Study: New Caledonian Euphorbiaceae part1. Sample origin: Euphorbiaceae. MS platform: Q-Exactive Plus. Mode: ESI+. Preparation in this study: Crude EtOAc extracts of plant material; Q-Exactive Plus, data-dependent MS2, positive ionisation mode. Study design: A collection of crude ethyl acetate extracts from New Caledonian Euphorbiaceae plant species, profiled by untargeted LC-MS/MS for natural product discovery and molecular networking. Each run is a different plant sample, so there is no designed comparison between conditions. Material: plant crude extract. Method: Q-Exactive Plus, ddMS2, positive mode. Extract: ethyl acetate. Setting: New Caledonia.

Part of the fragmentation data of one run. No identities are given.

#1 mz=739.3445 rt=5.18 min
mz: 64.0297,109.8689,158.8645,159.1172,187.1113,190.8136,215.1067,216.9895,219.1374,233.1167,234.1212,243.1700,251.1255,267.8361,315.1002,317.1201,341.8115,343.8138,350.9120,359.1864,381.1670,382.1708,653.6616
int: 28,2,2,7,4,2,2,2,3,19,2,2,2,2,2,3,2,2,2,2,100,14,3

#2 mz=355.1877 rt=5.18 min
mz: 64.1293,64.1330,311.1977,312.2012,355.1875
int: 3,2,69,11,100

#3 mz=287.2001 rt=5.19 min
mz: 55.0549,63.9813,67.0548,69.0704,79.0547,81.0703,83.0858,91.0546,93.0702,95.0858,105.0701,107.0857,109.1013,111.0442,111.0806,119.0855,121.1012,125.0597,125.0962,131.0854,133.1010,135.1167,139.0751,145.1010,147.1167,149.1322,153.0908,159.1168,173.0962,187.1117,191.1064,203.1064,205.1220,217.1220,231.1376,287.2002
int: 8,12,15,12,16,30,11,13,80,76,20,79,49,14,16,21,100,16,11,14,18,51,82,18,9,23,63,15,9,13,19,11,44,27,24,23

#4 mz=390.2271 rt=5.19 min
mz: 81.0703,93.0703,95.0857,107.0857,109.1013,121.1011,122.0602,126.0551,133.1009,135.1166,145.1008,147.1166,149.1323,150.0910,155.0702,159.1166,164.1068,175.1479,196.0966,203.1060,203.1789,210.1125,218.1536,239.1791,241.1951,259.1686,262.1432,274.1435,284.2007,285.1829,298.2162,300.2316,326.2112,344.2214,345.2249,390.2257
int: 9,7,15,15,15,30,10,5,5,16,5,7,41,19,13,5,5,6,16,7,6,6,7,29,5,9,8,5,17,15,11,28,8,100,15,6

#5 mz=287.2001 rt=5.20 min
mz: 55.0549,67.0548,69.0704,79.0546,81.0703,91.0545,93.0702,94.0735,95.0858,105.0700,107.0857,108.0890,109.1013,111.0442,111.0805,119.0856,121.1012,122.1045,125.0597,131.0854,133.1010,135.1166,136.1199,139.0752,140.0784,145.1011,149.1322,153.0907,154.0940,159.1166,187.1114,191.1064,205.1221,217.1220,231.1376,287.2000
int: 12,18,14,19,35,13,83,12,73,18,82,13,47,14,14,21,100,18,16,14,17,52,12,75,14,17,21,58,13,16,13,17,35,23,20,17

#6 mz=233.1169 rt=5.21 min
mz: 81.0703,91.0546,93.0337,93.0701,95.0860,105.0701,107.0493,109.0649,117.0699,119.0128,119.0856,129.0698,131.0853,133.1008,141.0695,143.0854,144.0922,145.0647,145.1010,146.1049,149.0594,159.0812,159.1166,160.1201,163.0750,169.1010,170.1039,171.1167,177.1271,187.1115,188.1153,197.0962,205.1222,215.1063,216.1095,233.1169
int: 5,3,1,2,8,8,3,4,10,5,9,3,17,6,1,15,4,6,28,1,2,5,100,10,1,21,1,3,4,47,5,2,16,20,4,20

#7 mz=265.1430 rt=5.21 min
mz: 64.9975,65.0010,79.0548,81.0702,93.0340,95.0859,105.0702,107.0492,117.0697,119.0127,119.0858,120.0899,125.0597,131.0852,139.0752,143.0853,145.0643,145.1012,146.1040,149.0579,159.0801,159.1166,160.1196,169.1005,173.8775,187.1115,188.1153,205.1224,215.1064,216.1089,219.1377,220.1399,233.1169,234.1206,247.1324,251.1273
int: 2,10,8,3,6,13,3,9,2,4,11,2,8,2,35,9,2,19,2,2,2,53,3,10,2,100,11,10,51,3,33,2,82,8,6,11

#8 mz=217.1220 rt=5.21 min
mz: 55.0549,57.0706,67.0549,69.0704,79.0547,81.0703,83.0496,91.0545,93.0701,95.0858,105.0701,107.0857,111.0442,117.0700,119.0856,129.0699,131.0855,132.0887,133.1013,135.0439,142.0774,143.0854,144.0903,145.1010,149.0595,156.0933,157.0646,157.1010,171.0806,171.1166,172.1203,173.1324,175.0751,189.1272,199.1114,217.1222
int: 6,5,11,6,11,7,9,26,10,5,17,22,12,37,67,20,100,9,5,8,5,55,6,29,5,19,10,6,6,62,8,5,5,11,20,16

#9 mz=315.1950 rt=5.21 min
mz: 67.0546,79.0548,81.0702,93.0701,95.0857,97.0654,105.0702,107.0857,109.1013,111.0444,111.0807,119.0857,121.1012,125.0600,131.0854,133.1010,135.1166,139.0751,145.1013,149.1322,153.0908,159.1166,171.1171,179.1066,187.1118,191.1063,193.1223,199.1478,203.1067,205.1220,217.1220,231.1377,269.1892,287.2005,297.1843,315.1949
int: 8,8,19,42,45,5,14,53,49,11,12,15,95,12,11,11,33,100,13,16,53,18,8,5,14,24,9,9,7,81,38,21,5,27,14,21

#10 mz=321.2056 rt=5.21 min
mz: 55.0549,67.0547,69.0704,79.0548,81.0703,83.0859,93.0703,95.0858,101.0236,105.0701,107.0857,109.0647,109.1014,119.0857,121.1012,123.0803,133.1011,135.1166,137.0598,145.1011,147.1168,149.1323,155.0703,157.1011,159.1165,161.0960,161.1325,163.1479,169.0859,177.1635,183.1169,189.0910,203.1061,229.1217,285.1841,321.2056
int: 10,12,13,14,49,11,45,66,36,13,40,18,64,17,100,25,19,42,16,12,18,75,22,12,13,13,11,11,13,13,10,11,16,13,15,10

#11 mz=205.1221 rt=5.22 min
mz: 55.0548,67.0547,69.0704,79.0546,81.0703,91.0545,93.0702,95.0858,99.0442,105.0701,107.0858,108.0933,109.0648,111.0443,117.0699,119.0856,121.1012,123.0442,123.0801,131.0854,133.1010,135.0439,144.0932,145.0649,145.1011,149.0595,159.0811,159.1166,160.1197,161.1319,163.0752,169.1010,177.1270,187.1115,188.1147,205.1221
int: 5,7,10,7,15,13,7,45,4,27,19,4,4,6,19,27,4,5,4,24,13,21,7,5,11,19,5,100,8,6,9,6,5,54,7,49

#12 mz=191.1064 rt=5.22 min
mz: 55.0549,67.0548,69.0704,79.0546,81.0703,91.0545,93.0701,95.0496,95.0858,99.0445,105.0701,107.0491,107.0858,109.0649,111.0444,117.0699,119.0855,121.1012,123.0443,130.0779,131.0489,131.0857,135.0439,135.1166,136.0475,143.0851,145.0650,145.1010,146.1043,147.1167,149.0596,155.0854,163.1112,173.0959,174.0993,191.1063
int: 3,5,3,6,25,28,8,2,3,2,33,3,4,2,3,16,16,2,4,5,2,6,52,2,3,3,3,100,9,8,8,4,5,24,2,22

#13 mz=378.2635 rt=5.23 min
mz: 60.9080,109.1020,121.1017,139.0748,191.0420,205.1223,287.2003
int: 38,55,55,46,50,59,100

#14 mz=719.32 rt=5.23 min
mz: 168.9946,170.1087,187.0054,227.0514,228.0552,229.0672,231.0827,258.0323,259.0405,260.0488,281.0979,282.1057,283.1135,284.1173,292.0741,295.1142,296.1180,311.1090,312.1146,313.1243,314.1289,337.0879,339.1039,340.1083,341.1192,342.1272,343.1311,353.0843,354.0915,372.1012,387.1218,388.1338,389.1659,404.1416,405.1356,406.1385
int: 2,3,3,26,1,2,3,2,2,1,7,18,37,5,1,11,2,11,4,17,3,3,100,19,11,21,7,3,1,2,2,4,1,5,17,2

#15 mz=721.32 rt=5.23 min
mz: 158.9949,170.1082,227.0549,228.0538,231.0311,245.0468,246.0508,247.0626,249.0788,255.0304,257.0573,263.0570,277.0731,283.0952,284.1156,285.1161,287.1301,291.0525,293.0681,297.1019,311.0929,312.1008,313.1100,315.1258,325.0726,327.0894,339.0878,340.1070,341.1049,342.1093,343.1207,344.1229,345.1364,389.1239,390.1313,405.1348
int: 5,6,9,7,5,64,5,25,7,4,12,7,8,18,5,5,5,8,32,4,45,5,7,6,5,5,100,30,61,6,28,6,10,13,7,4

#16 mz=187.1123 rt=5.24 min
mz: 53.0393,55.9354,67.0550,79.0550,81.0343,81.0706,88.0223,91.0549,93.0340,93.0703,95.0498,95.0862,105.0705,107.0497,117.0704,119.0860,120.0894,129.0701,131.0859,132.0890,141.0703,142.0786,143.0860,144.0937,145.0653,145.1015,146.1053,154.0778,157.1015,158.0729,159.0813,159.1172,160.1204,169.1016,172.0884,187.1123
int: 2,3,4,2,4,4,4,5,2,3,2,4,10,3,20,45,3,3,29,2,4,2,11,13,8,35,2,4,6,2,7,81,7,14,7,100

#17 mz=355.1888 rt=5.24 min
mz: 311.1978,312.2012,343.4112,355.1878
int: 73,11,2,100

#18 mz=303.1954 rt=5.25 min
mz: 69.0704,81.0339,81.0704,93.0702,95.0493,95.0859,97.0649,101.0238,105.0701,107.0857,109.1014,119.0856,121.0646,121.1013,131.0854,133.1012,135.1165,137.0959,139.0753,145.1012,147.1167,149.0595,149.1324,159.1166,161.1322,173.1326,175.1117,183.1168,215.1792,225.1628,231.1378,243.2098,257.1890,275.1635,285.1845,303.1955
int: 16,18,24,25,11,30,21,12,25,27,24,26,12,35,12,18,17,30,15,17,23,34,19,16,12,14,100,13,46,12,13,12,13,12,26,33

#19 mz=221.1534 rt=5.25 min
mz: 69.0704,79.0547,81.0703,83.0859,91.0545,93.0702,95.0859,97.0650,105.0701,107.0858,109.1014,119.0856,120.0889,121.1013,123.1168,125.0596,133.1012,134.1045,135.1168,145.1012,147.1167,148.1202,149.1321,159.1162,160.1200,161.1334,175.1480,176.1514,177.1638,185.1324,188.1149,193.1588,203.1432,203.1793,221.1534
int: 3,1,5,2,1,3,8,1,7,6,3,30,3,3,1,1,18,1,4,2,15,1,1,1,2,1,100,11,2,1,2,3,2,2,6

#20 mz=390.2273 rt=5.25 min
mz: 81.0703,93.0702,95.0860,105.0703,107.0858,109.1014,121.1015,122.0597,133.1012,135.1169,145.1012,147.1170,149.0234,149.1325,150.0913,155.0705,175.1479,194.0814,196.0968,203.1068,203.1796,210.1124,218.1535,239.1793,250.1435,259.1694,262.1440,274.1436,284.2008,285.1826,298.2156,300.2324,326.2119,344.2220,345.2249,390.2267
int: 7,7,14,6,14,15,32,12,6,12,6,8,19,45,20,15,6,5,18,6,6,8,9,27,5,7,8,5,13,13,12,25,9,100,16,6

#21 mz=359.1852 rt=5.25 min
mz: 67.0547,79.0546,81.0339,81.0705,93.0704,95.0132,95.0496,95.0859,105.0701,107.0496,107.0861,109.0651,119.0495,119.0855,121.0649,139.0753,143.0855,145.1011,147.0807,159.1169,169.1014,171.1169,187.1117,189.1277,199.1119,205.1227,215.1067,217.1230,219.1377,233.1170,235.1476,251.1283,253.1589,281.1532,299.1638,309.1488
int: 9,24,29,11,13,13,17,18,22,23,11,13,10,20,28,52,10,17,10,65,16,15,100,10,15,13,28,11,28,47,11,14,20,28,20,9

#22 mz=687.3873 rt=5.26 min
mz: 311.1980,312.2021,355.1880,356.1915
int: 40,5,100,11

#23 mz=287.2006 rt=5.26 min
mz: 55.0550,67.0549,69.0705,79.0548,81.0704,83.0860,91.0546,93.0703,94.0737,95.0859,105.0702,107.0858,108.0891,109.1015,111.0443,111.0806,119.0857,121.1013,122.1046,125.0598,131.0855,133.1012,135.1168,136.1203,139.0753,140.0788,145.1012,149.1326,153.0910,154.0940,159.1167,191.1066,205.1223,217.1224,231.1379,287.2007
int: 10,19,13,17,29,11,16,84,12,73,19,78,11,50,16,16,25,100,21,14,13,16,50,11,75,12,19,21,60,11,17,16,34,22,22,16

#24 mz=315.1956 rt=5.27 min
mz: 81.0340,81.0702,93.0703,95.0496,95.0859,105.0698,107.0859,109.0650,109.1013,119.0856,121.0648,121.1013,125.0599,133.1013,135.0803,135.1171,139.0753,145.1006,147.0803,147.1171,149.0960,153.0911,159.1164,161.0960,175.1478,187.1120,187.1476,195.1169,205.1225,217.1218,221.1533,251.1791,269.1895,270.1924,297.1846,315.1951
int: 39,19,26,32,31,16,36,45,25,27,21,50,20,21,17,17,34,22,35,16,17,15,22,21,63,13,17,14,33,15,52,28,100,15,23,55

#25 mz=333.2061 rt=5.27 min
mz: 63.8837,63.8874,81.0339,81.0702,93.0703,95.0493,95.0859,107.0857,109.0653,109.1017,119.0855,121.1013,131.0855,133.1012,135.0804,135.1169,137.0959,139.0753,145.1007,147.0798,147.1172,149.0957,153.0907,159.1167,161.0960,175.1481,187.1108,187.1478,191.1067,205.1224,215.1432,217.1221,221.1534,251.1792,269.1900,287.2006
int: 18,74,44,31,34,55,53,46,40,42,38,81,24,26,37,27,21,67,25,40,23,26,36,28,34,63,23,23,22,87,24,40,29,36,100,95

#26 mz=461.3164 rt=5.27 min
mz: 63.8840,63.8878,81.0703,95.0859,107.0857,109.1013,121.1011,123.1170,135.1168,137.1324,149.1324,163.1479,175.1481,189.1638,199.0865,200.0904,205.1950,237.1006,239.1176,240.1210,245.2262,246.2294,251.1176,252.1247,305.1635,443.3055,444.3087,461.3160
int: 1,2,2,3,1,4,3,3,3,4,4,2,3,2,18,2,1,2,10,1,43,6,9,6,1,100,25,32

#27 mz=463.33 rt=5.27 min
mz: 81.0703,95.0858,99.0807,107.0858,109.1013,121.1013,123.1169,135.1168,137.1324,149.1324,161.1323,163.1479,175.1481,176.1515,189.1637,199.0867,200.0894,201.1022,203.1792,245.2262,246.2295,252.1221,444.3089,445.3120
int: 2,4,1,2,4,4,4,4,5,5,3,4,8,1,7,2,1,4,1,100,17,1,14,5

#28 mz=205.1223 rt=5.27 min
mz: 55.0549,67.0548,69.0705,79.0547,81.0704,91.0546,93.0704,95.0860,105.0702,107.0859,111.0445,117.0702,119.0858,121.1015,123.0441,123.0805,125.0599,131.0856,133.1013,135.0441,144.0934,145.0648,145.1013,149.0597,159.0814,159.1169,160.1202,161.1324,163.0753,163.1117,169.1010,177.1277,182.0960,187.1118,188.1151,205.1224
int: 6,8,10,7,16,12,9,41,26,18,5,17,26,5,4,3,5,25,14,19,6,4,11,19,5,100,10,7,8,3,6,7,4,51,6,61

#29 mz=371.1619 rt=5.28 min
mz: 57.0707,79.0548,95.0860,98.9598,104.0580,107.0859,121.1011,145.1007,234.8504,268.2640,269.1884,285.1824,286.1865,296.1333,313.1772,321.0622
int: 2,3,3,2,3,3,3,3,3,15,9,100,17,2,17,2

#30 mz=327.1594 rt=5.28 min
mz: 63.8832,67.0549,79.0548,81.0340,81.0704,91.0545,93.0704,95.0496,95.0860,105.0702,107.0495,107.0859,119.0858,121.0650,131.0856,133.0648,133.1012,143.0856,145.1013,147.0804,147.1169,149.0596,157.1013,159.0806,159.1168,169.1010,171.1168,173.0958,185.1324,187.1117,199.1116,217.1224,235.1485,253.1588,281.1530,327.1598
int: 8,10,11,71,11,8,20,30,18,30,13,12,27,16,33,12,10,14,27,10,17,9,14,15,100,9,28,9,13,9,12,18,9,23,8,16

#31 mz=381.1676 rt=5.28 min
mz: 81.0705,93.0701,337.0614,381.1672
int: 2,2,1,100

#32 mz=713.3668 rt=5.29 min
mz: 311.1981,312.2019,355.1881,356.1913
int: 38,5,100,13

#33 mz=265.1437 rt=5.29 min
mz: 79.0548,81.0704,93.0339,93.0702,95.0859,105.0700,107.0494,109.0647,117.0702,119.0128,119.0856,125.0597,131.0854,133.1012,139.0754,140.0787,143.0856,145.0647,145.1012,159.0801,159.1168,160.1199,169.1009,187.1117,188.1152,197.0958,205.1220,215.1066,216.1099,219.1380,220.1418,223.1118,233.1172,234.1205,247.1320,251.1282
int: 11,7,6,3,12,3,9,2,1,2,14,9,4,2,44,3,4,3,13,4,62,6,6,100,12,1,7,25,1,32,4,1,40,5,7,6

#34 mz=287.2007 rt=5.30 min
mz: 55.0548,67.0549,69.0704,79.0547,81.0704,83.0858,91.0546,93.0703,95.0859,105.0701,107.0858,109.1014,111.0444,111.0807,119.0857,121.0647,121.1013,125.0598,125.0960,131.0855,133.1012,135.1169,139.0754,145.1010,149.1325,153.0909,159.1166,171.1167,179.1067,187.1121,191.1069,203.1066,205.1223,217.1222,231.1376,287.2012
int: 12,14,11,11,31,12,15,66,70,20,73,46,13,15,24,10,100,15,14,15,19,60,76,18,27,66,17,10,10,13,20,11,37,28,26,27

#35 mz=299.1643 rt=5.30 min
mz: 81.0339,81.0704,93.0702,95.0495,95.0859,105.0702,107.0495,107.0858,119.0857,121.0649,131.0491,131.0857,143.0854,145.0648,145.1012,157.1010,159.0804,159.1169,171.0804,171.1166,173.0959,183.1167,185.0964,185.1321,197.0960,197.1324,209.1323,211.1113,225.1275,225.1631,235.1481,253.1586,254.1622,263.1431,281.1537,299.1643
int: 18,16,9,8,9,13,8,9,11,15,11,11,8,21,14,8,9,11,16,13,11,8,8,7,18,10,7,14,9,9,19,100,14,17,18,90

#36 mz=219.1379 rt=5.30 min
mz: 79.0547,81.0340,81.0704,93.0339,93.0703,95.0859,105.0702,107.0494,107.0858,109.1015,117.0701,119.0857,120.0889,121.1013,123.1170,125.0598,131.0855,133.1011,135.1168,139.0753,143.0854,145.0647,145.1012,159.0810,159.1168,160.1201,161.1325,163.0752,163.1117,169.1013,173.1326,175.1483,187.1116,188.1150,201.1637,219.1385
int: 27,4,9,25,10,18,13,20,8,7,14,48,4,7,6,18,17,6,7,31,5,5,19,5,100,11,6,5,6,6,11,5,81,8,8,14

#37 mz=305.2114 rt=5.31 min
mz: 81.0340,81.0704,85.0654,93.0704,95.0496,95.0860,99.0808,105.0703,107.0858,109.0653,109.1017,119.0857,121.0649,121.1014,131.0860,133.1012,135.0806,135.1170,137.0961,145.1012,147.0805,147.1167,149.0962,149.1320,159.1171,161.0959,161.1328,163.1117,169.1012,171.1172,175.1483,185.1331,187.1117,187.1483,211.1479,269.1900
int: 100,67,12,20,62,40,10,18,21,18,18,28,14,20,10,16,29,20,30,50,15,13,56,10,30,12,10,42,11,11,22,12,13,17,12,12

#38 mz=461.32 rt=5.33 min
mz: 81.0704,95.0862,109.1017,121.1015,123.1170,135.1175,137.1330,149.1327,163.1483,175.1483,189.1643,199.0870,200.0906,205.1960,237.1030,239.1183,245.2270,246.2303,251.1185,252.1255,443.3068,444.3101,461.3172
int: 2,3,3,3,2,3,5,4,2,3,2,19,1,1,1,12,46,6,8,6,100,26,33

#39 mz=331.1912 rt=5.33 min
mz: 69.0707,79.0550,81.0343,81.0707,93.0706,95.0497,95.0862,105.0705,107.0861,109.1017,119.0861,121.1018,131.0859,133.1016,135.1172,143.0858,145.1016,147.1172,149.1329,157.1013,159.1172,169.1016,171.1171,173.1332,175.1489,183.1172,197.1335,211.1131,225.1640,229.1237,239.1800,243.1378,267.1754,285.1857,313.1796,331.1896
int: 19,31,22,43,52,20,62,100,92,32,52,43,25,37,26,18,51,44,17,26,24,35,20,26,36,43,32,17,60,21,47,18,46,98,17,26

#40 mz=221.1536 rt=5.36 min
mz: 69.0341,69.0705,81.0704,83.0860,91.0546,93.0702,95.0860,105.0702,107.0858,109.1013,119.0857,120.0889,121.1013,123.1166,125.0599,133.1012,134.1046,135.1169,136.1203,137.0960,145.1017,147.1167,148.1200,149.1324,157.1011,160.1208,161.1327,175.1481,176.1515,177.1634,185.1321,193.1592,203.1430,203.1800,221.1535
int: 1,4,5,1,1,4,6,6,5,4,30,3,3,1,1,19,2,4,1,1,2,14,2,1,2,1,3,100,11,2,1,3,2,2,8
